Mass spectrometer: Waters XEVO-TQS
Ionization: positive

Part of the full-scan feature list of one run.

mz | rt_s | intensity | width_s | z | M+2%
487.859 | 72 | 1.2e7 | 8 | - | -
536.183 | 73 | 1.1e7 | 16 | - | -
326.566 | 74 | 9.8e6 | 14 | - | -
485.555 | 75 | 1.1e7 | 6 | - | -
760.905 | 76 | 1.1e7 | 4 | - | -
334.887 | 76 | 1.1e7 | 10 | - | -
687.107 | 78 | 9.8e6 | 12 | - | -
335.015 | 80 | 1.2e7 | 56 | - | -
570.490 | 83 | 1.2e7 | 12 | - | -
834.063 | 83 | 1.2e7 | 22 | - | -
612.221 | 84 | 1.2e7 | 25 | - | -
686.979 | 85 | 1.2e7 | 170 | - | -
90.771 | 85 | 1.2e7 | 17 | - | -
760.969 | 85 | 1.1e7 | 19 | - | -
335.079 | 86 | 1.1e7 | 36 | - | -
687.043 | 86 | 1.1e7 | 8 | - | -
536.183 | 87 | 1.1e7 | 10 | - | -
90.963 | 88 | 1.2e7 | 46 | - | -
335.207 | 88 | 1.1e7 | 19 | - | -
335.143 | 89 | 1.1e7 | 15 | - | -
90.835 | 91 | 1.1e7 | 15 | - | -
487.859 | 91 | 1.0e7 | 18 | - | -
334.887 | 92 | 1.0e7 | 11 | - | -
760.905 | 93 | 1.2e7 | 12 | - | -
488.115 | 93 | 1.1e7 | 8 | - | -
268.449 | 94 | 1.2e7 | 152 | - | -
306.084 | 94 | 1.0e7 | 7 | - | -
334.823 | 96 | 1.1e7 | 15 | - | -
570.490 | 97 | 1.2e7 | 116 | - | -
91.027 | 99 | 1.2e7 | 65 | - | -
460.465 | 99 | 1.1e7 | 5 | - | -
91.091 | 103 | 1.2e7 | 29 | - | -
388.587 | 103 | 1.0e7 | 29 | - | -
334.951 | 107 | 1.1e7 | 22 | - | -
346.152 | 107 | 9.7e6 | 11 | - | -
760.905 | 108 | 1.1e7 | 127 | - | -
335.143 | 108 | 1.1e7 | 12 | - | -
90.771 | 109 | 1.1e7 | 8 | - | -
335.207 | 109 | 1.1e7 | 24 | - | -
834.127 | 109 | 1.0e7 | 8 | - | -
831.247 | 110 | 1.1e7 | 14 | - | -
834.191 | 110 | 9.6e6 | 4 | - | -
305.701 | 112 | 1.1e7 | 18 | - | -
345.960 | 112 | 1.0e7 | 12 | - | -
834.063 | 112 | 1.0e7 | 18 | - | -
709.701 | 112 | 1.0e7 | 14 | - | -
306.148 | 114 | 1.1e7 | 18 | - | -
90.899 | 114 | 1.0e7 | 13 | - | -
487.795 | 115 | 1.2e7 | 35 | - | -
91.155 | 115 | 9.0e6 | 8 | - | -
687.043 | 116 | 1.1e7 | 13 | - | -
709.829 | 119 | 1.0e7 | 7 | - | -
709.765 | 119 | 9.8e6 | 23 | - | -
306.021 | 120 | 1.1e7 | 59 | - | -
487.859 | 121 | 1.1e7 | 8 | - | -
305.956 | 122 | 9.8e6 | 8 | - | -
334.823 | 123 | 1.0e7 | 11 | - | -
831.247 | 124 | 9.9e6 | 10 | - | -
402.476 | 127 | 1.1e7 | 50 | - | -
542.199 | 127 | 1.0e7 | 7 | - | -
345.960 | 128 | 9.4e6 | 12 | - | -
346.024 | 129 | 1.1e7 | 7 | - | -
335.143 | 129 | 1.0e7 | 21 | - | -
306.213 | 129 | 1.0e7 | 4 | - | -
487.923 | 129 | 9.7e6 | 18 | - | -
570.554 | 129 | 8.9e6 | 10 | - | -
761.033 | 130 | 9.9e6 | 8 | - | -
487.859 | 131 | 1.0e7 | 17 | - | -
799.052 | 131 | 1.0e7 | 13 | - | -
90.835 | 131 | 9.5e6 | 10 | - | -
687.043 | 131 | 9.5e6 | 8 | - | -
91.155 | 132 | 1.2e7 | 8 | - | -
750.664 | 132 | 1.1e7 | 16 | - | -
488.307 | 132 | 1.0e7 | 17 | - | -
335.207 | 133 | 1.2e7 | 31 | - | -
306.276 | 133 | 9.7e6 | 6 | - | -
91.091 | 134 | 1.1e7 | 10 | - | -
334.887 | 135 | 9.9e6 | 13 | - | -
346.152 | 135 | 9.9e6 | 7 | - | -
750.984 | 135 | 9.8e6 | 18 | - | -
90.899 | 135 | 9.3e6 | 21 | - | -
346.280 | 135 | 9.2e6 | 8 | - | -
388.587 | 138 | 9.8e6 | 18 | - | -
306.213 | 140 | 9.9e6 | 54 | - | -
798.412 | 141 | 1.1e7 | 10 | - | -
90.963 | 141 | 9.9e6 | 13 | - | -
305.893 | 141 | 9.7e6 | 7 | - | -
760.969 | 142 | 1.1e7 | 37 | - | -
335.335 | 142 | 8.9e6 | 16 | - | -
305.956 | 143 | 9.7e6 | 16 | - | -
687.043 | 143 | 9.1e6 | 7 | - | -
401.708 | 144 | 1.2e7 | 36 | - | -
91.155 | 145 | 1.0e7 | 22 | - | -
306.148 | 145 | 1.0e7 | 29 | - | -
485.555 | 146 | 1.1e7 | 13 | - | -
535.543 | 146 | 1.1e7 | 20 | - | -
346.024 | 147 | 9.9e6 | 26 | - | -
709.701 | 147 | 9.7e6 | 14 | - | -
535.415 | 148 | 8.8e6 | 10 | - | -
335.143 | 149 | 1.1e7 | 13 | - | -
612.093 | 151 | 8.7e6 | 13 | - | -
91.091 | 152 | 9.4e6 | 5 | - | -
833.359 | 153 | 1.2e7 | 22 | - | -
687.043 | 156 | 9.4e6 | 17 | - | -
90.963 | 157 | 1.0e7 | 17 | - | -
305.764 | 157 | 8.1e6 | 12 | - | -
798.476 | 158 | 1.2e7 | 13 | - | -
346.152 | 159 | 1.0e7 | 22 | - | -
686.915 | 161 | 1.1e7 | 121 | - | -
335.079 | 162 | 1.2e7 | 73 | - | -
799.308 | 162 | 8.7e6 | 8 | - | -
388.587 | 163 | 1.0e7 | 11 | - | -
144.920 | 163 | 1.0e7 | 17 | - | -
90.771 | 164 | 8.7e6 | 15 | - | -
709.701 | 166 | 8.6e6 | 4 | - | -
487.795 | 167 | 9.7e6 | 38 | - | -
326.566 | 167 | 9.5e6 | 20 | - | -
335.271 | 169 | 9.6e6 | 17 | - | -
90.899 | 170 | 1.0e7 | 10 | - | -
833.551 | 170 | 1.0e7 | 17 | - | -
750.600 | 171 | 1.1e7 | 40 | - | -
833.487 | 171 | 9.8e6 | 23 | - | -
334.823 | 173 | 1.1e7 | 55 | - | -
306.084 | 173 | 1.1e7 | 13 | - | -
799.244 | 173 | 9.6e6 | 12 | - | -
833.167 | 177 | 9.7e6 | 16 | - | -
833.359 | 178 | 9.7e6 | 15 | - | -
833.295 | 178 | 9.7e6 | 5 | - | -
305.764 | 178 | 9.0e6 | 12 | - | -
569.850 | 179 | 9.0e6 | 11 | - | -
686.467 | 180 | 1.1e7 | 40 | - | -
335.335 | 180 | 9.7e6 | 8 | - | -
760.969 | 180 | 9.5e6 | 26 | - | -
335.207 | 181 | 9.6e6 | 25 | - | -
798.284 | 181 | 8.5e6 | 18 | - | -
750.472 | 182 | 1.0e7 | 41 | - | -
91.027 | 182 | 9.5e6 | 28 | - | -
362.729 | 182 | 7.7e6 | 8 | - | -
709.893 | 184 | 8.6e6 | 14 | - | -
335.143 | 185 | 9.8e6 | 35 | - | -
460.465 | 185 | 9.4e6 | 11 | - | -
306.084 | 186 | 8.8e6 | 58 | - | -
751.112 | 187 | 8.5e6 | 12 | - | -
799.372 | 188 | 9.5e6 | 15 | - | -
516.597 | 188 | 8.0e6 | 10 | - | -
388.587 | 189 | 9.6e6 | 12 | - | -
709.637 | 189 | 9.6e6 | 12 | - | -
799.628 | 189 | 9.1e6 | 15 | - | -
180.570 | 191 | 9.2e6 | 15 | - | -
751.048 | 191 | 9.1e6 | 15 | - | -
144.536 | 191 | 9.0e6 | 6 | - | -
799.948 | 191 | 8.5e6 | 10 | - | -
305.893 | 192 | 8.8e6 | 10 | - | -
306.148 | 193 | 9.4e6 | 42 | - | -
401.708 | 194 | 9.9e6 | 50 | - | -
799.884 | 194 | 8.1e6 | 8 | - | -
305.701 | 195 | 1.0e7 | 16 | - | -
687.043 | 195 | 8.8e6 | 16 | - | -
611.965 | 196 | 7.9e6 | 8 | - | -
334.951 | 197 | 1.0e7 | 18 | - | -
799.756 | 197 | 9.3e6 | 13 | - | -
90.899 | 197 | 9.0e6 | 7 | - | -
569.914 | 197 | 8.6e6 | 7 | - | -
306.276 | 197 | 8.0e6 | 18 | - | -
488.179 | 197 | 7.9e6 | 8 | - | -
750.600 | 198 | 1.2e7 | 32 | - | -
799.180 | 198 | 1.1e7 | 8 | - | -
516.533 | 198 | 9.9e6 | 34 | - | -
306.021 | 198 | 8.9e6 | 12 | - | -
306.213 | 199 | 9.2e6 | 13 | - | -
335.207 | 199 | 9.1e6 | 12 | - | -
751.176 | 199 | 9.0e6 | 14 | - | -
610.813 | 200 | 1.0e7 | 21 | - | -
831.311 | 203 | 9.3e6 | 14 | - | -
388.587 | 204 | 8.9e6 | 8 | - | -
833.103 | 204 | 8.7e6 | 10 | - | -
140.247 | 206 | 1.1e7 | 48 | - | -
833.039 | 209 | 9.1e6 | 17 | - | -
709.957 | 209 | 8.4e6 | 17 | - | -
269.986 | 209 | 7.4e6 | 6 | - | -
799.628 | 211 | 9.1e6 | 18 | - | -
750.344 | 211 | 9.0e6 | 11 | - | -
305.701 | 211 | 9.0e6 | 6 | - | -
305.828 | 211 | 7.7e6 | 11 | - | -
709.765 | 212 | 8.7e6 | 32 | - | -
832.463 | 213 | 1.1e7 | 14 | - | -
832.527 | 213 | 1.1e7 | 18 | - | -
832.847 | 213 | 1.0e7 | 29 | - | -
570.490 | 213 | 8.5e6 | 10 | - | -
334.823 | 214 | 1.1e7 | 14 | - | -
123.990 | 214 | 9.6e6 | 8 | - | -
306.213 | 215 | 8.7e6 | 8 | - | -
180.570 | 216 | 1.2e7 | 71 | - | -
459.953 | 216 | 9.7e6 | 19 | - | -
334.951 | 216 | 9.5e6 | 15 | - | -
335.015 | 216 | 9.1e6 | 29 | - | -
181.211 | 217 | 1.0e7 | 15 | - | -
709.893 | 217 | 9.3e6 | 7 | - | -
799.820 | 217 | 9.0e6 | 8 | - | -
831.375 | 218 | 1.1e7 | 16 | - | -
180.506 | 218 | 1.1e7 | 46 | - | -
833.231 | 218 | 1.1e7 | 19 | - | -
832.975 | 218 | 9.5e6 | 17 | - | -
833.679 | 218 | 9.4e6 | 11 | - | -
460.337 | 219 | 1.1e7 | 70 | - | -
144.984 | 220 | 1.2e7 | 91 | - | -
401.708 | 221 | 9.6e6 | 8 | - | -
610.749 | 221 | 9.1e6 | 6 | - | -
516.533 | 222 | 1.0e7 | 28 | - | -
831.311 | 222 | 9.9e6 | 8 | - | -
335.207 | 222 | 9.7e6 | 22 | - | -
123.798 | 225 | 1.1e7 | 34 | - | -
124.054 | 226 | 1.1e7 | 43 | - | -
799.436 | 226 | 1.0e7 | 7 | - | -
362.729 | 226 | 9.2e6 | 17 | - | -
181.146 | 228 | 1.2e7 | 96 | - | -
686.787 | 228 | 9.5e6 | 7 | - | -
799.564 | 229 | 1.0e7 | 48 | - | -
181.211 | 229 | 9.9e6 | 8 | - | -
123.926 | 230 | 1.1e7 | 53 | - | -
832.463 | 230 | 8.7e6 | 7 | - | -
144.536 | 231 | 1.1e7 | 61 | - | -
269.474 | 231 | 9.6e6 | 14 | - | -
306.276 | 231 | 9.4e6 | 7 | - | -
140.247 | 232 | 1.1e7 | 7 | - | -
123.734 | 232 | 1.0e7 | 28 | - | -
487.731 | 233 | 9.4e6 | 25 | - | -
799.500 | 233 | 9.2e6 | 30 | - | -
401.708 | 233 | 8.8e6 | 7 | - | -
145.112 | 234 | 1.2e7 | 70 | - | -
123.862 | 234 | 1.1e7 | 32 | - | -
306.148 | 234 | 8.7e6 | 12 | - | -
761.161 | 235 | 9.5e6 | 8 | - | -
687.043 | 235 | 8.6e6 | 7 | - | -
144.472 | 237 | 1.2e7 | 20 | - | -
686.339 | 237 | 9.7e6 | 5 | - | -
709.893 | 237 | 9.3e6 | 12 | - | -
123.670 | 237 | 9.2e6 | 20 | - | -
269.666 | 239 | 1.2e7 | 108 | - | -
270.050 | 239 | 1.2e7 | 93 | - | -
269.538 | 239 | 1.2e7 | 88 | - | -
569.978 | 239 | 9.2e6 | 23 | - | -
799.244 | 240 | 1.1e7 | 36 | - | -
124.118 | 241 | 1.1e7 | 37 | - | -
570.490 | 241 | 1.0e7 | 20 | - | -
751.112 | 241 | 1.0e7 | 11 | - | -
270.114 | 241 | 9.5e6 | 13 | - | -
570.234 | 241 | 9.5e6 | 5 | - | -
761.097 | 241 | 9.0e6 | 6 | - | -
388.587 | 241 | 9.0e6 | 14 | - | -
799.884 | 242 | 8.9e6 | 11 | - | -
387.627 | 243 | 1.1e7 | 46 | - | -
799.820 | 243 | 9.5e6 | 25 | - | -
181.211 | 243 | 9.0e6 | 8 | - | -
459.953 | 246 | 1.0e7 | 21 | - | -
686.787 | 246 | 9.9e6 | 23 | - | -
334.759 | 246 | 9.6e6 | 12 | - | -
267.425 | 247 | 1.1e7 | 38 | - | -
269.410 | 247 | 1.1e7 | 44 | - | -
334.951 | 247 | 8.6e6 | 12 | - | -
144.600 | 248 | 1.2e7 | 96 | - | -
460.081 | 248 | 9.8e6 | 5 | - | -
346.088 | 248 | 9.4e6 | 15 | - | -
570.362 | 248 | 9.0e6 | 17 | - | -
832.591 | 248 | 8.8e6 | 17 | - | -
609.341 | 248 | 8.5e6 | 32 | - | -
799.692 | 249 | 1.2e7 | 49 | - | -
832.783 | 250 | 1.0e7 | 42 | - | -
709.765 | 250 | 1.0e7 | 51 | - | -
123.798 | 250 | 9.2e6 | 21 | - | -
267.489 | 251 | 1.1e7 | 86 | - | -
335.207 | 252 | 1.0e7 | 10 | - | -
832.399 | 253 | 1.1e7 | 61 | - | -
710.085 | 254 | 8.4e6 | 8 | - | -
268.449 | 255 | 1.0e7 | 8 | - | -
799.948 | 255 | 9.5e6 | 15 | - | -
800.652 | 255 | 8.9e6 | 8 | - | -
269.730 | 256 | 1.2e7 | 115 | - | -
570.426 | 256 | 8.8e6 | 11 | - | -
269.474 | 258 | 1.1e7 | 56 | - | -
123.862 | 258 | 1.0e7 | 14 | - | -
570.106 | 259 | 9.1e6 | 18 | - | -
335.015 | 260 | 9.6e6 | 12 | - | -
831.311 | 261 | 9.7e6 | 20 | - | -
334.951 | 261 | 8.4e6 | 6 | - | -
460.081 | 264 | 1.1e7 | 12 | - | -
123.990 | 264 | 9.6e6 | 15 | - | -
570.170 | 265 | 9.6e6 | 15 | - | -
335.207 | 265 | 8.6e6 | 7 | - | -
799.948 | 266 | 8.2e6 | 6 | - | -
334.887 | 266 | 8.1e6 | 7 | - | -
460.209 | 267 | 1.1e7 | 11 | - | -
270.114 | 267 | 1.0e7 | 24 | - | -
268.449 | 267 | 9.3e6 | 10 | - | -
487.731 | 267 | 9.3e6 | 20 | - | -
832.655 | 270 | 1.1e7 | 28 | - | -
710.021 | 270 | 9.1e6 | 8 | - | -
610.813 | 270 | 7.9e6 | 8 | - | -
686.979 | 272 | 1.0e7 | 12 | - | -
687.107 | 273 | 9.9e6 | 8 | - | -
570.234 | 273 | 9.6e6 | 6 | - | -
709.701 | 274 | 1.0e7 | 15 | - | -
570.298 | 276 | 1.0e7 | 10 | - | -
799.884 | 276 | 1.0e7 | 29 | - | -
761.161 | 276 | 9.4e6 | 21 | - | -
578.106 | 276 | 9.2e6 | 10 | - | -
570.042 | 276 | 8.6e6 | 6 | - | -
570.362 | 277 | 1.0e7 | 11 | - | -
335.079 | 277 | 8.3e6 | 17 | - | -
687.043 | 278 | 1.0e7 | 28 | - | -
305.764 | 279 | 8.7e6 | 14 | - | -
459.825 | 280 | 1.0e7 | 21 | - | -
180.698 | 280 | 1.0e7 | 11 | - | -
799.948 | 280 | 8.5e6 | 7 | - | -
610.173 | 283 | 9.6e6 | 24 | - | -
751.240 | 283 | 8.9e6 | 14 | - | -
800.268 | 283 | 8.5e6 | 7 | - | -
800.780 | 283 | 8.5e6 | 6 | - | -
334.759 | 284 | 9.8e6 | 17 | - | -
306.213 | 284 | 9.3e6 | 14 | - | -
306.021 | 284 | 9.1e6 | 24 | - | -
460.145 | 285 | 9.6e6 | 10 | - | -
577.978 | 285 | 8.7e6 | 18 | - | -
799.052 | 286 | 1.2e7 | 242 | - | -
533.943 | 286 | 1.0e7 | 13 | - | -
534.071 | 286 | 9.2e6 | 10 | - | -
335.015 | 286 | 8.8e6 | 13 | - | -
460.081 | 287 | 8.8e6 | 16 | - | -
761.225 | 287 | 8.6e6 | 8 | - | -
269.602 | 288 | 9.6e6 | 10 | - | -
305.701 | 288 | 9.5e6 | 43 | - | -
306.148 | 288 | 9.3e6 | 12 | - | -
833.231 | 288 | 9.1e6 | 10 | - | -
833.423 | 288 | 8.4e6 | 5 | - | -
534.007 | 289 | 9.3e6 | 11 | - | -
570.170 | 289 | 9.2e6 | 12 | - | -
117.973 | 289 | 8.9e6 | 7 | - | -
709.893 | 290 | 9.9e6 | 57 | - | -
460.401 | 290 | 9.5e6 | 7 | - | -
709.637 | 290 | 9.5e6 | 17 | - | -
335.207 | 290 | 9.2e6 | 10 | - | -
799.884 | 292 | 9.9e6 | 17 | - | -
622.078 | 292 | 9.2e6 | 8 | - | -
610.109 | 293 | 1.2e7 | 130 | - | -
577.722 | 293 | 1.1e7 | 10 | - | -
401.708 | 293 | 1.0e7 | 48 | - | -
578.042 | 293 | 9.4e6 | 10 | - | -
709.573 | 293 | 9.2e6 | 11 | - | -
610.173 | 293 | 9.1e6 | 12 | - | -
578.170 | 294 | 9.3e6 | 10 | - | -
570.042 | 294 | 9.3e6 | 8 | - | -
798.156 | 295 | 9.4e6 | 17 | - | -
799.756 | 296 | 1.1e7 | 74 | - | -
799.564 | 297 | 1.1e7 | 58 | - | -
460.209 | 297 | 9.1e6 | 25 | - | -
306.084 | 297 | 9.0e6 | 7 | - | -
268.449 | 298 | 9.5e6 | 24 | - | -
118.165 | 298 | 9.2e6 | 6 | - | -
362.665 | 301 | 1.2e7 | 35 | - | -
181.146 | 301 | 8.3e6 | 11 | - | -
709.957 | 302 | 1.1e7 | 75 | - | -
178.458 | 302 | 1.1e7 | 6 | - | -
269.474 | 302 | 9.0e6 | 23 | - | -
833.423 | 304 | 1.0e7 | 8 | - | -
577.658 | 304 | 1.0e7 | 24 | - | -
709.765 | 304 | 9.6e6 | 37 | - | -
833.551 | 305 | 1.1e7 | 8 | - | -
833.743 | 305 | 1.1e7 | 11 | - | -
833.039 | 305 | 1.0e7 | 7 | - | -
516.469 | 305 | 9.8e6 | 23 | - | -
460.145 | 305 | 9.2e6 | 15 | - | -
460.081 | 306 | 9.1e6 | 14 | - | -
798.156 | 307 | 9.7e6 | 26 | - | -
622.142 | 307 | 8.9e6 | 7 | - | -
459.825 | 309 | 1.0e7 | 17 | - | -
305.701 | 309 | 8.9e6 | 10 | - | -
577.978 | 310 | 1.2e7 | 19 | - | -
831.311 | 310 | 1.1e7 | 39 | - | -
710.213 | 310 | 9.3e6 | 10 | - | -
833.231 | 310 | 9.3e6 | 10 | - | -
117.909 | 311 | 1.0e7 | 7 | - | -
117.845 | 311 | 9.8e6 | 13 | - | -
751.816 | 311 | 9.1e6 | 13 | - | -
710.085 | 312 | 1.0e7 | 81 | - | -
180.762 | 312 | 1.0e7 | 22 | - | -
687.107 | 312 | 9.5e6 | 10 | - | -
459.761 | 313 | 1.2e7 | 46 | - | -
799.308 | 313 | 1.2e7 | 153 | - | -
799.692 | 313 | 1.1e7 | 65 | - | -
117.781 | 313 | 1.1e7 | 13 | - | -
799.884 | 313 | 9.7e6 | 16 | - | -
306.213 | 313 | 9.3e6 | 10 | - | -
610.301 | 313 | 8.9e6 | 7 | - | -
799.372 | 314 | 1.2e7 | 150 | - | -
709.701 | 314 | 1.1e7 | 15 | - | -
402.412 | 314 | 1.0e7 | 8 | - | -
622.014 | 314 | 9.4e6 | 14 | - | -
534.199 | 315 | 9.8e6 | 14 | - | -
621.886 | 315 | 9.4e6 | 20 | - | -
832.911 | 316 | 1.2e7 | 76 | - | -
